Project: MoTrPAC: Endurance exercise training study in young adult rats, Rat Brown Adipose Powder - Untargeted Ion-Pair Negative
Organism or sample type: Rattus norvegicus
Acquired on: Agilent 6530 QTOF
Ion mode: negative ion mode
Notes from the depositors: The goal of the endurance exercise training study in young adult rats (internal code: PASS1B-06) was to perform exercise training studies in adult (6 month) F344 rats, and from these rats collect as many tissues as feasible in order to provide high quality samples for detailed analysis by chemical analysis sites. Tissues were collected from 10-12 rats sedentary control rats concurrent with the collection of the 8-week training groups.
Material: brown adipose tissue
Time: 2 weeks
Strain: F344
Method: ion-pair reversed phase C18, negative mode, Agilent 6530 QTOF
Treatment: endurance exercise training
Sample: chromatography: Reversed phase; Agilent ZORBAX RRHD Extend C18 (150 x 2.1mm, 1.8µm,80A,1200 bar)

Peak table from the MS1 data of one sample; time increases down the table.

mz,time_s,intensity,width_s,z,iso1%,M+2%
321.211,923,9.5e3,5,1,25,-
684.298,923,4.4e3,4,-,-,-
390.312,923,2.4e3,38,-,-,-
827.250,923,2.0e3,5,1,54,-
1058.603,924,6.6e3,6,1,57,23
1143.581,924,4.8e3,5,1,54,-
541.291,924,3.6e3,5,1,41,-
966.640,924,2.3e3,4,-,-,-
645.279,924,2.0e3,4,-,-,-
1078.668,925,9.9e3,6,1,60,26
560.301,925,9.2e3,4,1,37,12
818.204,925,7.7e3,7,1,37,-
665.340,925,6.6e3,6,1,29,-
957.596,925,6.2e3,5,-,-,-
1084.619,925,5.9e3,5,1,47,-
903.182,925,5.3e3,6,1,36,-
1163.646,925,4.8e3,7,1,57,26
988.159,925,4.0e3,7,1,25,-
1169.596,925,3.4e3,5,1,64,-
979.578,925,3.0e3,4,-,-,-
363.220,925,2.2e3,7,-,-,-
1104.683,926,6.8e3,4,1,59,-
662.366,926,5.1e3,6,-,-,-
1189.662,926,3.7e3,5,1,65,-
613.287,926,3.0e3,6,-,-,-
1073.137,926,2.9e3,7,-,-,-
435.252,926,2.7e3,8,-,-,-
506.325,926,2.4e3,6,-,-,-
698.265,926,2.0e3,6,-,-,-
923.247,927,9.7e3,6,1,42,11
1008.224,927,7.5e3,6,1,30,-
729.385,927,6.9e3,5,1,34,12
1093.202,927,4.7e3,6,1,40,-
1052.335,927,4.1e3,10,1,41,-
1178.178,927,3.6e3,6,1,36,-
633.353,927,3.2e3,7,1,45,-
774.566,927,2.6e3,5,-,-,-
498.247,927,2.3e3,6,-,-,-
395.249,928,8.4e3,4,1,17,-
656.831,928,5.7e3,6,-,-,-
335.221,928,5.2e3,8,-,-,-
338.195,928,4.9e3,8,-,-,-
741.809,928,4.7e3,6,-,-,-
826.787,928,4.3e3,6,-,-,-
996.741,928,3.3e3,6,-,-,-
848.581,928,3.2e3,4,1,83,-
822.599,928,2.6e3,8,1,58,35
457.401,928,2.5e3,7,-,-,-
821.435,928,2.4e3,6,-,-,-
409.237,929,1.0e4,5,-,-,-
911.765,929,4.2e3,5,-,-,-
1081.716,929,2.7e3,7,-,-,-
494.214,929,2.2e3,5,-,-,-
511.304,930,4.7e3,5,-,-,-
1109.186,931,9.4e3,7,-,-,-
439.274,931,5.8e3,5,1,31,-
1120.667,931,4.6e3,5,1,62,-
1179.628,931,3.7e3,6,1,56,-
1094.652,932,6.6e3,6,1,59,34
766.302,932,4.5e3,6,-,-,-
763.326,932,3.1e3,4,-,-,-
640.349,932,2.4e3,6,-,-,-
1194.163,933,6.4e3,7,1,37,20
483.300,933,4.9e3,6,-,-,-
527.327,933,3.8e3,6,-,-,-
743.447,933,3.6e3,8,1,38,-
1058.593,933,3.6e3,4,-,-,-
518.286,933,2.6e3,5,-,-,-
499.279,933,2.0e3,5,-,-,-
521.262,934,9.3e3,6,1,25,-
606.239,934,5.6e3,6,1,31,-
691.216,934,4.6e3,5,1,22,-
1110.190,934,3.9e3,7,1,50,-
926.542,934,2.2e3,5,-,-,-
538.351,935,9.0e3,6,1,30,14
470.214,935,6.2e3,5,1,29,-
467.239,935,4.8e3,6,-,-,-
798.565,935,3.7e3,5,1,62,-
776.194,935,3.3e3,5,1,30,-
782.569,935,3.1e3,5,1,51,-
504.311,935,2.6e3,7,-,-,-
487.142,935,2.4e3,5,-,-,-
824.591,935,2.4e3,7,1,59,-
615.380,935,2.2e3,4,-,-,-
946.149,935,2.2e3,6,-,-,-
714.433,935,2.1e3,4,-,-,-
485.145,936,4.7e3,6,-,-,-
737.488,936,4.3e3,5,1,44,-
796.259,936,3.6e3,6,-,-,-
558.263,936,2.8e3,7,-,-,-
708.396,936,2.7e3,7,-,-,-
711.282,936,2.5e3,6,-,-,-
881.238,936,2.5e3,5,-,-,-
626.308,936,2.4e3,6,-,-,-
467.291,936,2.3e3,8,-,-,-
482.169,936,2.1e3,5,-,-,-
466.296,937,6.9e3,5,-,-,-
609.351,937,6.3e3,6,1,41,-
594.342,937,3.9e3,5,-,-,-
801.217,937,3.6e3,6,-,-,-
505.376,937,3.3e3,5,1,39,-
606.379,937,2.5e3,6,1,44,-
520.314,937,2.3e3,7,-,-,-
546.287,937,2.3e3,9,-,-,-
358.296,937,2.1e3,5,-,-,-
812.583,937,2.0e3,6,-,-,-
631.260,938,5.8e3,6,-,-,-
716.239,938,5.4e3,6,-,-,-
475.247,938,3.9e3,4,-,-,-
886.194,938,2.4e3,6,-,-,-
730.181,938,2.1e3,4,-,-,-
560.223,938,2.0e3,4,-,-,-
1056.149,938,2.0e3,5,1,79,-
650.371,938,2.0e3,11,1,54,-
656.315,939,6.8e3,7,1,34,-
826.270,939,6.3e3,7,1,35,-
741.293,939,4.3e3,7,1,40,-
996.225,939,3.8e3,6,1,39,-
1081.202,939,3.3e3,7,1,39,-
605.456,939,3.3e3,4,-,-,-
1166.180,939,2.6e3,7,1,36,-
547.278,940,6.9e3,6,1,28,-
632.258,940,5.7e3,6,1,21,-
680.297,940,5.5e3,5,1,39,-
788.584,940,5.4e3,5,1,56,27
911.248,940,4.8e3,7,1,47,18
717.236,940,4.1e3,7,1,29,-
802.211,940,3.2e3,7,-,-,-
774.565,940,2.8e3,5,1,61,-
651.079,940,2.7e3,22,-,-,-
850.252,940,2.5e3,5,-,-,-
887.190,940,2.5e3,6,1,27,-
972.167,940,2.5e3,5,-,-,-
299.260,941,9.2e3,5,1,20,-
443.240,941,8.4e3,6,-,-,-
461.145,941,6.3e3,6,1,26,44
663.458,941,5.8e3,4,1,47,-
449.188,941,5.0e3,6,-,-,-
609.528,941,3.8e3,6,1,43,-
567.342,941,3.5e3,6,-,-,-
883.677,941,3.4e3,4,-,-,-
528.217,941,2.3e3,4,-,-,-
566.102,942,2.7e3,23,-,-,-
481.124,942,2.5e3,34,-,-,-
765.274,942,2.3e3,6,-,-,-
821.035,942,2.3e3,20,-,-,-
911.764,943,1.1e4,21,-,-,-
996.743,943,9.8e3,20,1,11,-
1081.719,943,8.7e3,20,1,11,9
316.921,943,5.4e3,23,-,-,-
642.304,943,3.0e3,6,-,-,-
1038.019,943,2.8e3,21,1,25,-
495.139,943,2.6e3,24,-,-,-
416.285,943,2.3e3,5,-,-,-
953.042,944,2.6e3,22,1,33,-
414.226,945,8.9e3,5,1,25,-
565.287,945,5.6e3,6,1,33,-
384.312,945,2.9e3,6,-,-,-
650.266,945,2.7e3,6,1,27,-
543.342,946,1.0e4,7,1,29,11
411.253,946,7.8e3,5,1,27,-
540.367,946,3.9e3,7,1,41,-
852.614,946,3.6e3,5,1,42,-
706.311,946,3.6e3,8,1,36,-
450.300,946,2.3e3,5,-,-,-
387.287,946,2.3e3,4,-,-,-
494.300,947,5.1e3,74,-,-,-
805.440,947,2.8e3,5,1,55,-
672.339,947,2.6e3,5,-,-,-
409.265,947,2.2e3,4,-,-,-
1095.218,948,1.0e4,8,1,32,15
1180.195,948,8.1e3,7,1,40,11
1108.717,948,5.5e3,5,1,67,-
667.356,948,4.6e3,7,-,-,-
664.384,948,4.6e3,7,1,33,-
1193.695,948,4.5e3,5,1,54,28
415.308,949,5.0e3,5,1,39,-
472.246,949,3.0e3,4,-,-,-
974.384,950,7.1e3,5,1,41,16
1059.361,950,3.1e3,5,1,58,-
1144.341,951,2.3e3,5,1,55,-
401.899,952,1.0e4,23,-,-,-
610.373,952,6.7e3,7,1,50,-
1166.697,952,6.3e3,20,-,-,-
602.349,952,6.0e3,6,-,-,-
569.360,952,4.4e3,7,-,-,-
596.356,952,2.8e3,9,-,-,-
1122.996,952,2.6e3,8,-,-,-
566.381,952,2.1e3,9,1,51,-
715.416,953,8.1e3,6,1,39,-
701.400,953,2.8e3,5,1,35,-
580.117,953,2.5e3,11,-,-,-
712.442,954,3.8e3,6,1,34,-
250.145,954,3.4e3,5,-,-,-
868.065,954,2.7e3,10,-,-,-
800.392,954,2.3e3,5,1,65,-
450.299,954,2.3e3,6,-,-,-
829.266,955,7.5e3,5,1,32,-
1054.350,955,7.3e3,6,1,52,22
914.243,955,7.1e3,5,1,32,-
